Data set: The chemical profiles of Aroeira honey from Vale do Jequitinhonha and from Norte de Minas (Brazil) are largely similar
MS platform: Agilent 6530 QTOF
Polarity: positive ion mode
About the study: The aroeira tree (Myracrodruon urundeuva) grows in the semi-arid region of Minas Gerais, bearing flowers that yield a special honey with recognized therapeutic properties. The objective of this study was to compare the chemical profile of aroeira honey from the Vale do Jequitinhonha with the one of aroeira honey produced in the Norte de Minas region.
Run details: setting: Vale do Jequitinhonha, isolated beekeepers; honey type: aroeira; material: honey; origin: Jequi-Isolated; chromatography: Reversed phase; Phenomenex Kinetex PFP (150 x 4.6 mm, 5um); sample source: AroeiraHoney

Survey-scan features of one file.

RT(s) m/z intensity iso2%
188 441.799 9.2e2 -
188 301.018 8.6e2 -
189 186.970 1.5e3 -
189 216.978 1.4e3 -
189 161.066 2.0e3 -
189 289.092 1.6e3 -
189 497.063 1.4e3 -
189 178.097 9.8e2 -
189 219.048 9.7e2 -
190 305.084 1.6e3 -
190 249.045 9.3e2 -
190 260.113 1.3e3 -
190 212.925 1.2e3 -
190 288.109 1.0e3 -
190 198.932 9.6e2 -
191 218.139 2.4e3 -
191 479.171 9.2e2 -
191 140.999 1.5e3 -
191 273.105 1.1e3 -
191 318.132 1.1e3 -
192 207.030 1.2e3 -
192 423.149 9.5e2 -
192 235.138 9.5e2 -
192 262.987 8.5e2 -
192 151.030 8.4e2 -
192 140.956 2.0e3 -
192 111.044 1.5e3 -
192 104.108 1.0e3 -
192 160.096 9.9e2 -
192 107.067 8.7e2 -
193 149.059 1.3e3 -
193 246.134 1.2e3 -
193 122.054 9.8e2 -
193 102.944 8.7e2 -
194 162.075 2.7e3 -
194 130.990 1.5e3 -
194 100.931 1.9e3 -
194 441.296 1.2e3 -
194 185.039 9.6e2 -
195 175.919 1.1e3 -
195 223.062 8.6e2 -
195 240.943 2.4e3 -
195 114.949 1.5e3 -
195 127.073 1.2e3 -
195 175.921 1.2e3 -
195 205.063 1.0e3 -
196 393.297 1.5e3 -
196 140.985 1.1e3 -
196 116.931 1.1e3 -
197 128.985 8.5e2 -
197 311.141 9.5e2 -
197 143.018 8.6e2 -
198 140.998 1.1e3 -
198 243.943 9.0e2 -
198 122.965 1.5e3 -
198 219.047 1.3e3 -
198 393.099 1.0e3 -
199 368.147 9.7e2 -
199 259.079 1.5e3 -
199 114.066 1.4e3 -
199 279.160 1.3e3 -
199 125.025 9.8e2 -
199 113.061 8.8e2 -
200 140.957 2.1e3 -
200 142.086 1.7e3 -
200 161.062 1.3e3 -
200 106.973 1.1e3 -
200 142.906 1.3e3 -
200 273.183 8.6e2 -
201 241.944 2.4e3 -
201 234.146 1.5e3 -
201 154.975 1.1e3 -
201 218.930 1.0e3 -
201 217.067 9.8e2 -
201 124.963 8.8e2 -
201 110.070 1.9e3 -
201 135.045 8.5e2 -
202 424.181 2.0e3 -
202 261.096 1.9e3 -
202 318.128 1.3e3 -
202 136.073 1.3e3 -
202 423.089 1.0e3 -
202 219.018 8.4e2 -
202 405.130 2.9e3 -
202 464.137 2.7e3 -
202 142.050 2.5e3 -
202 303.068 2.4e3 -
202 331.102 1.9e3 -
202 130.086 1.9e3 -
202 398.201 1.8e3 -
202 138.056 1.5e3 -
202 509.150 1.5e3 -
202 286.091 1.5e3 -
202 107.049 1.4e3 -
202 379.127 1.3e3 -
202 210.077 1.3e3 -
202 126.055 1.2e3 -
202 319.101 1.2e3 -
202 144.066 1.1e3 -
202 336.068 9.7e2 -
